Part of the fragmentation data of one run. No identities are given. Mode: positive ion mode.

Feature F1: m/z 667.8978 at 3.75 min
87.043:22 89.058:59 90.060:10 102.066:10 124.074:7 133.084:100 155.096:11 177.109:42 199.125:7 221.138:36 243.151:12 254.140:12 265.160:9 648.399:8 656.907:32 657.418:9 658.415:7 659.385:23 659.878:18 665.415:42 665.922:32 667.898:77

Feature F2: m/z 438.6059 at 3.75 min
80.055:20 87.043:16 89.058:78 90.062:16 102.064:15 102.123:9 124.082:40 131.070:8 133.085:100 146.093:9 155.099:48 168.105:10 177.110:50 186.124:10 199.121:18 215.132:8 221.146:13 237.122:7 261.173:7 340.893:15 377.213:8 420.252:8

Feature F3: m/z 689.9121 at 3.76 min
89.058:84 111.069:9 131.067:14 133.085:67 134.087:9 144.077:12 175.097:6 177.110:34 221.144:11 265.163:11 284.131:8 678.921:19 679.419:31 679.920:11 681.397:27 681.873:13 681.894:14 682.395:10 682.894:7 687.436:94 687.936:52 689.913:100

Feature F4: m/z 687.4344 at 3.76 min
87.043:10 89.058:48 115.074:6 133.084:80 144.077:20 146.094:6 166.089:8 177.110:25 188.103:9 221.138:16 283.165:7 342.701:6 344.188:6 353.214:9 595.317:6 614.335:8 678.918:37 679.423:31 681.392:17 681.890:6 684.841:6 687.434:100

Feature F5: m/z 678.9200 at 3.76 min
87.041:12 89.059:73 117.087:8 124.080:8 131.068:7 133.084:100 146.091:7 166.089:21 177.110:57 178.117:9 188.104:8 221.138:28 243.150:10 265.159:7 276.151:10 309.188:8 353.221:14 432.299:10 480.794:9 675.884:16 677.366:36 678.922:21

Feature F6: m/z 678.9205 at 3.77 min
89.057:56 103.038:6 131.067:6 133.084:100 144.077:6 166.089:10 175.104:5 177.110:40 199.123:7 221.136:24 243.150:21 254.137:7 265.151:9 276.153:9 295.689:7 353.220:18 670.908:11 675.401:8 675.893:13 676.405:10 677.368:27 678.915:28

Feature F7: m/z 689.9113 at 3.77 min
87.043:15 89.058:90 117.089:11 131.071:14 133.084:84 144.075:11 155.101:8 177.110:57 188.097:10 199.121:8 221.142:13 265.156:8 353.220:14 670.410:8 678.917:36 679.425:18 681.402:22 681.899:17 682.389:10 687.431:90 687.939:35 689.911:100

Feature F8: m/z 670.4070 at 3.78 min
79.057:8 87.042:20 89.058:100 102.067:10 103.039:8 124.081:11 133.085:94 155.100:21 168.102:11 175.093:9 177.111:62 199.123:14 221.137:35 243.160:17 265.160:17 266.159:8 276.151:13 659.889:13 666.373:11 667.897:56 668.407:34 668.896:17

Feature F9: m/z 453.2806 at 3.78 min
80.054:20 87.045:16 89.058:100 102.066:32 111.069:8 117.089:10 124.079:26 133.084:69 144.078:8 146.093:21 155.095:17 164.103:15 166.089:16 168.103:9 175.092:13 177.110:29 188.100:15 199.122:15 210.113:9 215.128:42 216.127:10 221.138:28

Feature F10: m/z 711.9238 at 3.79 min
80.054:9 87.042:18 89.058:68 117.088:9 124.078:17 133.084:34 134.087:9 144.071:8 166.090:11 177.110:37 188.096:9 221.138:8 265.165:9 295.703:8 398.246:7 700.940:29 701.436:14 701.944:15 703.411:21 709.448:64 709.948:63 711.924:100

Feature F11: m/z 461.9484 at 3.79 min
80.053:27 87.041:19 89.058:88 102.066:22 124.078:26 133.085:100 134.085:11 144.076:8 146.094:14 155.097:27 164.105:7 166.087:5 175.098:5 177.110:65 178.112:7 199.125:7 210.113:4 221.134:15 254.144:6 265.165:9 283.176:4 459.244:5

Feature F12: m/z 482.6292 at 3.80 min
89.058:77 90.061:6 102.066:9 124.079:14 133.084:100 134.088:7 144.075:22 146.092:9 155.097:27 166.089:30 175.092:7 177.110:34 188.101:19 199.124:17 210.115:16 221.136:22 232.124:10 235.794:6 254.141:8 265.152:8 276.154:10 283.177:6

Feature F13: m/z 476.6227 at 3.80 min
80.053:17 87.042:12 89.058:72 102.067:26 117.090:6 121.884:4 124.081:14 133.057:4 133.084:100 134.087:4 144.075:8 146.094:22 155.097:39 166.091:9 168.105:16 177.110:47 188.100:7 199.126:25 210.117:8 221.135:15 254.141:12 283.172:4

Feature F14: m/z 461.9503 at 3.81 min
80.053:21 87.043:15 89.058:100 90.063:10 102.066:19 111.069:7 124.079:24 133.084:75 134.088:10 146.098:13 155.096:40 166.092:10 168.105:11 177.110:57 190.121:13 199.124:13 219.115:6 221.137:15 279.130:5 359.098:5 373.972:5 459.747:5

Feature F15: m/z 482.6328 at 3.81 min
80.053:14 87.043:14 89.058:71 90.062:9 102.068:16 103.036:8 124.079:22 131.067:8 133.084:100 144.074:19 146.092:23 155.100:32 166.090:32 175.095:9 177.110:64 188.102:25 199.123:14 210.115:16 215.126:11 221.137:19 243.151:9 265.163:13

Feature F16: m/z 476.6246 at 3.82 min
80.054:14 87.042:16 89.058:78 102.065:23 111.071:12 124.079:24 131.074:5 133.084:100 144.078:6 146.093:27 155.099:40 164.100:6 166.090:9 168.104:11 175.093:5 177.109:51 188.100:7 190.120:6 199.124:13 210.113:7 221.136:17 309.190:7

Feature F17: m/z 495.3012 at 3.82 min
80.054:21 87.043:11 89.058:86 102.066:15 124.078:18 133.084:100 144.076:30 146.092:16 155.098:15 166.090:15 177.111:48 178.114:10 188.101:26 199.123:10 210.115:24 215.128:10 221.134:19 232.127:23 243.147:8 254.146:12 265.161:10 276.152:14

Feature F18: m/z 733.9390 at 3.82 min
80.052:17 87.043:39 89.058:78 117.093:15 124.080:20 133.083:100 144.075:25 157.082:13 161.114:16 177.114:57 221.139:40 523.269:14 571.777:11 715.181:10 722.943:11 723.437:14 723.927:16 725.426:18 725.938:14 731.462:92 731.970:77 733.940:86

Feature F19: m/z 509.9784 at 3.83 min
80.055:13 87.042:20 89.058:80 102.067:26 124.079:29 133.086:100 144.077:44 166.086:33 177.113:38 178.113:14 188.101:58 199.125:15 210.117:25 215.124:19 221.124:17 232.127:45 235.797:11 243.153:14 254.141:13 265.164:14 274.182:12 309.183:11

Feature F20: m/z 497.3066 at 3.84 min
80.052:21 87.041:6 89.058:98 102.066:14 124.080:16 131.067:7 133.084:100 144.078:8 146.092:13 155.097:24 166.088:13 177.112:56 188.100:21 199.123:13 210.115:12 215.125:44 216.129:7 221.138:20 232.129:14 243.150:13 254.142:9 479.289:16

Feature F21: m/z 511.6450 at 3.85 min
80.052:13 87.043:22 89.058:90 102.064:12 124.079:23 133.084:100 144.073:16 146.092:10 155.097:34 164.101:9 166.088:23 175.096:11 177.111:76 188.102:27 199.125:15 210.119:10 215.126:65 221.137:26 254.144:8 259.151:10 479.270:8 497.298:11

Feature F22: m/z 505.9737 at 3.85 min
80.053:18 87.042:11 89.058:97 102.066:22 124.078:19 131.067:4 133.085:100 134.088:7 146.093:12 155.098:35 166.092:7 168.108:10 177.111:47 178.123:4 188.100:5 199.125:19 221.115:5 221.138:13 222.140:5 254.144:7 265.163:6 309.189:5

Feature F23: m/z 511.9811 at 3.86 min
80.054:18 89.059:100 102.068:12 124.079:21 133.085:86 134.087:9 144.077:22 155.098:14 166.092:24 177.110:62 188.103:14 199.123:16 210.113:14 215.127:31 221.136:22 232.126:20 243.146:17 254.144:11 259.148:11 265.165:9 479.278:17 497.296:10

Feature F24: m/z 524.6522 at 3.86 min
80.055:22 87.037:10 89.058:62 90.061:10 102.066:21 124.081:25 131.071:15 133.084:100 144.075:13 166.087:21 177.111:78 178.118:9 188.102:27 199.124:18 210.117:16 221.138:34 232.129:12 239.142:11 243.151:18 265.155:12 309.188:10 521.305:10

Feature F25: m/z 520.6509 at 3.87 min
87.042:15 89.058:83 102.066:18 117.087:6 124.079:19 131.071:7 133.084:100 134.088:5 144.076:7 146.093:11 155.097:25 166.090:12 168.106:7 175.093:5 177.111:48 188.102:6 199.124:21 210.112:7 221.135:15 232.127:9 243.148:5 254.138:8

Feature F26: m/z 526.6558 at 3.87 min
80.052:12 87.044:12 89.058:73 124.079:19 133.084:100 144.075:14 146.094:21 155.096:16 166.092:8 177.111:59 188.101:21 199.123:10 210.115:24 215.127:13 221.138:45 232.127:7 254.139:9 265.161:11 276.156:10 277.095:7 295.687:8 514.309:7

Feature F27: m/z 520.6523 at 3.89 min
80.053:13 87.043:10 89.058:67 90.061:4 102.066:18 107.067:7 111.070:4 124.080:26 131.068:7 133.085:100 144.073:6 146.092:17 155.097:28 164.101:5 166.088:6 168.105:6 175.097:5 177.111:75 199.125:21 221.138:20 243.150:9 265.160:5

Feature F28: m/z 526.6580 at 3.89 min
80.054:9 87.045:6 89.058:93 102.067:25 117.090:6 124.078:28 133.084:100 134.086:7 144.077:19 146.096:10 155.093:14 166.091:26 177.111:71 188.102:14 199.122:16 210.114:12 215.129:20 221.139:30 232.129:8 243.148:11 259.157:6 323.856:7

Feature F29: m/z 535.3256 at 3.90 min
80.052:23 87.042:14 89.058:100 102.067:26 124.080:33 131.068:13 133.085:89 135.086:6 144.076:6 146.093:12 155.099:24 175.092:6 177.110:77 178.113:6 199.126:32 219.119:7 221.138:24 222.141:6 232.127:8 243.150:7 265.160:8 533.261:14

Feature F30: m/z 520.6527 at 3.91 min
80.056:14 87.042:9 89.058:100 102.067:14 111.074:6 124.080:10 131.064:7 133.083:59 146.092:25 155.096:17 164.105:5 168.107:8 177.111:36 194.062:6 199.126:16 200.124:6 221.139:22 241.081:7 243.146:7 254.146:7 441.206:6 443.216:6

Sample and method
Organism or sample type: Homo sapiens
MS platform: maXis
Study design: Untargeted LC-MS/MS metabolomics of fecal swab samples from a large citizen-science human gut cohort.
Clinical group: unhealthy (not otherwise specified)
Material: feces
Extract: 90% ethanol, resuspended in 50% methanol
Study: AmericanGut3K dataset
